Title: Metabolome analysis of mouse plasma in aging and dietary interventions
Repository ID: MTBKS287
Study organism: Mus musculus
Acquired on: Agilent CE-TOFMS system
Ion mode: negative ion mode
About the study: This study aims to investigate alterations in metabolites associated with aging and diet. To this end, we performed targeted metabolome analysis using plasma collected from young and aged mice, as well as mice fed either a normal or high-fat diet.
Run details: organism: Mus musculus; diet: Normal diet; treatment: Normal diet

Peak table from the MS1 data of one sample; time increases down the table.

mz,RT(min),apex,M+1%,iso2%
60.166,24.29,7.2e3,-,-
120.383,24.29,5.0e3,-,-
60.279,24.30,5.6e3,-,-
120.881,24.30,2.8e3,-,-
137.047,24.30,1.8e3,-,-
58.919,24.32,4.1e3,-,-
144.996,24.32,1.5e3,-,-
60.143,24.33,7.9e3,-,-
194.989,24.33,1.7e3,-,-
120.446,24.34,4.6e3,-,-
61.340,24.34,2.2e3,-,-
77.023,24.34,1.7e3,-,-
60.093,24.35,1.1e4,-,-
61.577,24.35,1.8e3,-,-
61.477,24.36,1.9e3,-,-
121.676,24.37,1.6e3,-,-
59.979,24.38,1.4e4,-,-
61.518,24.38,1.9e3,-,-
682.031,24.38,1.6e3,-,-
134.047,24.39,2.3e3,-,-
75.980,24.42,2.2e3,-,-
118.362,24.42,2.0e3,-,-
59.725,24.43,1.2e4,-,-
92.162,24.43,7.8e3,-,-
92.352,24.43,2.8e3,-,-
58.847,24.44,4.3e3,-,-
118.388,24.44,2.0e3,-,-
58.669,24.45,4.1e3,-,-
120.766,24.45,3.1e3,-,-
124.040,24.45,1.6e3,-,-
59.983,24.46,1.4e4,-,-
59.819,24.46,1.0e4,-,-
58.967,24.48,4.4e3,-,-
118.375,24.49,2.2e3,-,-
361.073,24.49,2.0e3,-,-
62.066,24.49,1.5e3,-,-
118.540,24.50,2.0e3,-,-
61.399,24.50,1.9e3,-,-
59.760,24.52,1.2e4,-,-
60.270,24.52,6.1e3,-,-
120.242,24.52,6.1e3,-,-
120.319,24.53,5.5e3,-,-
106.021,24.54,1.9e3,-,-
121.804,24.54,1.6e3,-,-
60.184,24.55,7.0e3,-,-
118.933,24.55,1.9e3,-,-
118.489,24.55,1.9e3,-,-
121.830,24.55,1.6e3,-,-
77.022,24.56,1.7e3,-,-
60.166,24.57,7.1e3,-,-
123.991,24.57,1.8e3,-,-
61.463,24.57,1.8e3,-,-
121.368,24.58,2.1e3,-,-
58.736,24.59,4.3e3,-,-
118.869,24.59,1.8e3,-,-
118.736,24.62,1.8e3,-,-
106.025,24.62,1.7e3,-,-
60.482,24.63,4.2e3,-,-
60.546,24.63,3.9e3,-,-
118.022,24.63,2.2e3,-,-
144.995,24.63,1.5e3,-,-
61.701,24.64,1.6e3,-,-
61.865,24.64,1.5e3,-,-
120.173,24.65,8.1e3,-,-
77.997,24.66,3.4e3,-,-
61.482,24.67,1.9e3,-,-
123.988,24.67,1.7e3,-,-
75.983,24.68,1.6e3,-,-
59.608,24.71,1.6e4,-,-
60.677,24.71,3.3e3,-,-
92.514,24.72,1.6e3,-,-
119.949,24.74,7.6e3,-,-
60.184,24.74,7.0e3,-,-
61.153,24.74,2.6e3,-,-
61.195,24.74,2.4e3,-,-
123.994,24.74,1.9e3,-,-
60.252,24.75,5.9e3,-,-
60.799,24.78,3.0e3,-,-
92.291,24.79,2.8e3,-,-
118.211,24.79,2.1e3,-,-
61.655,24.79,1.7e3,-,-
92.504,24.79,1.6e3,-,-
120.613,24.81,3.6e3,-,-
120.881,24.81,2.8e3,-,-
61.436,24.81,2.0e3,-,-
124.034,24.81,1.5e3,-,-
118.768,24.82,1.8e3,-,-
194.989,24.82,1.5e3,-,-
59.954,24.83,8.0e3,-,-
61.770,24.83,1.6e3,-,-
120.173,24.84,8.0e3,-,-
120.280,24.84,5.8e3,-,-
61.090,24.84,3.2e3,-,-
60.963,24.84,2.5e3,-,-
144.991,24.84,1.6e3,-,-
58.669,24.85,4.3e3,-,-
62.031,24.85,2.8e3,-,-
106.025,24.85,1.8e3,-,-
121.676,24.85,1.5e3,-,-
118.312,24.86,2.0e3,-,-
